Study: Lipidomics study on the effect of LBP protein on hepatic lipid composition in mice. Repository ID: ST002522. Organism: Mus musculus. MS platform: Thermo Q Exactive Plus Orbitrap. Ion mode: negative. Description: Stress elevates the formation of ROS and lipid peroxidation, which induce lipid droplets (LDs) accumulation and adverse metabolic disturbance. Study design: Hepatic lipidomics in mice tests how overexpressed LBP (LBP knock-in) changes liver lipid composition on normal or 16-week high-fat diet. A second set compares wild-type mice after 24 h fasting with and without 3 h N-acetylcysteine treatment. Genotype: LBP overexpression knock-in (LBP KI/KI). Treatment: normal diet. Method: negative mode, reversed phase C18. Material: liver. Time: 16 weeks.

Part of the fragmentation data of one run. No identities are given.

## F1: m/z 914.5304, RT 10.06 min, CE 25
mz	Relative intensity
112.9838	1.000
180.9713	0.086

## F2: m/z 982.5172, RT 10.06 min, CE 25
mz	Relative intensity
112.9838	1.000
180.9707	0.080
248.8972	0.056
248.9580	0.079

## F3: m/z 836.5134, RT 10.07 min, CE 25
mz	Relative intensity
96.9361	0.061
102.9550	1.000
233.7776	0.060
283.2639	0.100
294.8733	0.062
395.7368	0.061
419.2510	0.089
718.5282	0.067

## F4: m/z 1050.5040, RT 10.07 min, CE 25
mz	Relative intensity
112.9837	1.000
136.9089	0.058
142.9146	0.040
180.8975	0.078
180.9712	0.219
197.7690	0.053
225.7371	0.049
248.8979	0.060
248.9582	0.284

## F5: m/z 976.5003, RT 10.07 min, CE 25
mz	Relative intensity
110.9306	0.044
146.9593	0.112
174.9540	1.000
242.9418	0.103

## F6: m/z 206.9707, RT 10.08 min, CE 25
mz	Relative intensity
118.9913	0.147
162.9809	1.000
206.9708	0.439

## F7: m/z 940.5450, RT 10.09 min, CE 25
mz	Relative intensity
112.9838	1.000
180.9709	0.094

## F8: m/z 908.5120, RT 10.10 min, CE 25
mz	Relative intensity
146.9589	0.357
174.9541	1.000
607.0842	0.067
827.4980	0.067

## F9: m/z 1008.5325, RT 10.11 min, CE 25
mz	Relative intensity
112.9838	1.000
180.9710	0.119
248.9583	0.068

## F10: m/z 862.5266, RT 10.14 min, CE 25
mz	Relative intensity
102.9550	1.000
152.9941	0.056
311.2937	0.054
447.2849	0.073

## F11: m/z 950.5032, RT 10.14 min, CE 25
mz	Relative intensity
102.9470	0.373
146.9367	1.000
190.9265	0.489

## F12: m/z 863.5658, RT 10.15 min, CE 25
mz	Relative intensity
102.9550	1.000
241.0111	0.116
281.2460	0.186
283.2638	0.280
352.3314	0.084
419.2508	0.135
660.6514	0.073
863.5621	0.781

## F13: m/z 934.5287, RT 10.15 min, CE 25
mz	Relative intensity
118.9644	0.062
146.9593	0.337
174.9541	1.000

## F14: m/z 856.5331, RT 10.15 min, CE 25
mz	Relative intensity
96.9583	1.000
283.2619	0.059
284.2644	0.052
303.2301	0.128
304.2339	0.100

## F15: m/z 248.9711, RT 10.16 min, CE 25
mz	Relative intensity
110.9200	0.011
112.9838	0.107
180.9100	0.024
248.9712	1.000

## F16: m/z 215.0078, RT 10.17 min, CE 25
mz	Relative intensity
215.0078	1.000
215.0568	0.010

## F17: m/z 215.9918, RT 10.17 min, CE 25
mz	Relative intensity
144.0070	0.018
215.9918	1.000

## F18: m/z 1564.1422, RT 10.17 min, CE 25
mz	Relative intensity
255.2307	0.317
281.2465	1.000
301.5457	0.053
480.3050	0.053
744.5502	0.706

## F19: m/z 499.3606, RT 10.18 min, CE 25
mz	Relative intensity
125.0952	0.966
149.1018	0.072
187.0961	0.425
230.1877	0.064
243.1216	0.385
255.2310	1.000
261.1326	0.439
499.3632	0.511

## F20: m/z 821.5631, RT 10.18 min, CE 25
mz	Relative intensity
78.2532	0.152
82.1887	0.135
89.6966	0.165
98.2621	0.155
281.2465	0.204
301.5508	1.000
380.4919	0.158
777.1169	0.169
794.2515	0.167

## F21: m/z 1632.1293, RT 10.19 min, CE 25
mz	Relative intensity
112.9838	1.000
255.2315	0.063
281.2467	0.168
744.5532	0.118

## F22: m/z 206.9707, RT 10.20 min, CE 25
mz	Relative intensity
118.9911	0.130
162.9809	1.000
206.9707	0.466

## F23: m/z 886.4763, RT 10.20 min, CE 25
mz	Relative intensity
126.9032	1.000
144.8845	0.069
179.8098	0.048
281.2461	0.142
873.9496	0.051

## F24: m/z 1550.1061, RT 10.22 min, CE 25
mz	Relative intensity
140.0100	0.063
196.0366	0.044
229.1948	0.054
283.2359	0.150
283.2682	0.550
301.5582	0.061
327.2306	1.000
328.2336	0.054
480.3047	0.173
790.5342	0.858
791.5332	0.070

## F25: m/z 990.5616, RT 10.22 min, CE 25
mz	Relative intensity
112.9838	1.000
180.9707	0.097

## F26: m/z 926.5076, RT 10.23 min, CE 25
mz	Relative intensity
96.9578	0.070
112.9835	0.265
196.0344	0.071
283.2351	0.157
283.2624	0.317
327.2313	0.833
440.8577	0.060
480.3080	0.143
716.4872	0.065
790.5358	1.000
858.5283	0.099

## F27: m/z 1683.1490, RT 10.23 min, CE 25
mz	Relative intensity
112.9838	1.000
281.2465	0.086
303.2300	0.081
744.5445	0.050
794.5659	0.063

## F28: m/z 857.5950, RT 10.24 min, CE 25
mz	Relative intensity
96.9583	0.186
259.2407	0.060
260.2437	0.073
283.2625	0.355
284.2659	0.384
285.2691	0.213
303.2306	0.773
304.2344	1.000
305.2373	0.539
306.2391	0.116
508.3370	0.046
509.3405	0.066
510.3419	0.077
795.5735	0.050
796.5748	0.288
797.5752	0.544

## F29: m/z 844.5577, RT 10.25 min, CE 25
mz	Relative intensity
168.0400	0.040
259.2406	0.063
283.2623	0.366
303.1928	0.058
303.2308	1.000
490.3322	0.040
508.3374	0.090
794.5645	0.377

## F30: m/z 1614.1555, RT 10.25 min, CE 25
mz	Relative intensity
87.6416	0.240
88.1860	0.192
91.6677	0.193
96.5780	0.164
98.2625	0.204
130.0728	0.193
164.9850	0.243
178.3130	0.176
198.3659	0.192
246.6764	0.202
281.2446	0.882
283.2620	0.259
301.5275	0.528
301.5634	0.385
303.2303	1.000
420.3893	0.182
575.4411	0.218
635.2679	0.204
731.3058	0.199
744.5502	0.845
794.5629	0.877
1501.2128	0.222
